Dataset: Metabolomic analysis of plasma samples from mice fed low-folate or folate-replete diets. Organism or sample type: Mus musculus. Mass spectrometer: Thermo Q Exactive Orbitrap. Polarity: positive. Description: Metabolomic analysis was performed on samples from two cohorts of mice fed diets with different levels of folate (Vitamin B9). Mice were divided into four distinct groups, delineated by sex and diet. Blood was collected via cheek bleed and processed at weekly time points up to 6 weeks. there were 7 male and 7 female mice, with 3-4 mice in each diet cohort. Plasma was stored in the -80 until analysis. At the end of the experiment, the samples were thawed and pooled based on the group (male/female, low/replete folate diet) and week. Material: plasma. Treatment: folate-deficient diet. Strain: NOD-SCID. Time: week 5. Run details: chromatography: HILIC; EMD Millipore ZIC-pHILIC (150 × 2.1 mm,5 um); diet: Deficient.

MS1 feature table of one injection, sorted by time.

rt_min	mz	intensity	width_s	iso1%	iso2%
0.48	103.087	4.4e5	5	-	-
0.48	98.071	4.1e5	6	-	-
0.48	87.092	1.9e5	6	-	-
0.48	111.092	1.9e5	9	-	-
0.48	153.113	1.8e5	9	-	-
0.54	135.107	6.3e4	22	-	-
0.68	151.098	2.0e5	5	-	-
0.68	137.082	1.6e5	18	-	-
0.68	111.092	1.3e5	7	-	-
0.68	115.087	7.8e4	51	-	-
0.71	103.087	3.3e5	6	-	-
0.71	119.082	1.2e5	9	-	-
0.79	123.964	1.3e5	86	-	-
0.81	212.081	1.2e5	53	-	-
1.19	98.071	4.9e5	7	-	-
1.19	103.087	3.2e5	13	-	-
1.19	101.071	1.9e5	11	-	-
1.19	212.012	1.3e5	7	-	-
1.19	128.118	9.3e4	7	-	-
1.19	151.098	9.0e4	6	-	-
1.19	87.092	8.5e4	17	-	-
1.27	145.986	2.5e5	91	-	-
1.27	237.911	1.2e5	76	-	-
1.27	199.217	7.0e4	35	-	-
1.35	122.071	2.1e5	19	-	-
1.35	151.097	2.0e5	7	-	-
1.35	172.072	1.8e5	21	-	-
1.35	111.092	1.4e5	6	-	-
1.35	211.181	1.1e5	44	-	-
1.35	153.114	1.1e5	19	-	-
1.37	233.915	5.6e5	90	-	-
1.37	235.913	4.8e5	90	-	-
1.41	195.123	7.0e4	13	-	-
1.41	135.107	6.3e4	11	-	-
1.45	121.966	2.6e5	89	-	-
1.45	212.016	1.2e5	11	-	-
1.47	212.081	1.3e5	5	-	-
1.49	212.176	1.6e5	21	-	-
1.51	575.503	7.5e5	8	38	-
1.51	878.569	6.1e5	9	-	-
1.51	859.530	5.4e5	8	-	-
1.51	603.534	5.4e5	9	49	-
1.51	625.517	4.5e5	15	-	-
1.51	749.529	3.0e5	8	-	-
1.53	694.518	7.4e5	10	-	-
1.53	87.397	4.8e5	8	-	-
1.53	601.519	4.7e5	13	46	-
1.53	637.481	3.5e5	6	-	-
1.53	632.524	3.5e5	13	-	-
1.53	691.312	3.5e5	7	-	-
1.53	701.509	2.5e5	3	-	-
1.53	90.289	2.0e5	6	-	-
1.55	723.540	6.7e5	13	95	-
1.55	658.291	6.6e5	7	-	-
1.55	752.559	5.8e5	13	66	-
1.55	676.301	5.4e5	12	-	-
1.55	819.607	2.7e5	8	-	-
1.57	646.255	5.6e5	12	-	-
1.57	790.536	4.6e5	7	-	-
1.57	371.100	4.6e5	12	-	-
1.57	84.060	4.1e5	10	-	-
1.57	748.525	4.0e5	20	-	-
1.57	902.573	3.8e5	7	-	-
1.57	654.331	3.4e5	8	-	-
1.57	852.555	3.4e5	8	-	-
1.57	614.445	2.7e5	7	-	-
1.57	92.507	2.4e5	15	-	-
1.59	672.270	6.6e5	8	43	-
1.59	856.578	5.3e5	16	51	-
1.59	848.613	5.2e5	16	-	-
1.59	858.595	4.2e5	13	-	-
1.59	795.571	3.1e5	10	-	-
1.59	84.731	3.0e5	18	-	-
1.59	84.172	2.5e5	5	-	-
1.61	821.586	7.2e5	13	78	-
1.61	792.551	6.2e5	21	-	-
1.61	790.573	5.9e5	21	-	-
1.61	86.727	5.8e5	14	-	-
1.61	92.508	5.6e5	14	-	-
1.61	742.537	5.5e5	23	-	-
1.61	520.394	4.8e5	12	90	-
1.61	92.731	4.4e5	23	-	-
1.61	684.200	4.3e5	20	-	-
1.61	86.726	3.0e5	12	-	-
1.61	92.620	3.0e5	16	-	-
1.61	695.522	2.7e5	8	-	-
1.61	81.394	2.3e5	17	-	-
1.61	201.641	2.1e5	10	-	-
1.63	766.535	6.5e5	15	-	-
1.63	610.539	6.4e5	20	-	-
1.63	89.953	6.3e5	12	-	-
1.63	754.536	5.4e5	20	66	-
1.63	759.105	4.8e5	12	-	-
1.63	87.173	4.6e5	15	-	-
1.63	98.984	4.3e5	33	-	-
1.63	678.468	4.1e5	7	-	-
1.63	173.132	3.5e5	8	-	-
1.63	208.170	3.2e5	18	-	-
1.63	882.584	2.4e5	9	-	-
1.65	636.555	7.6e5	16	-	-
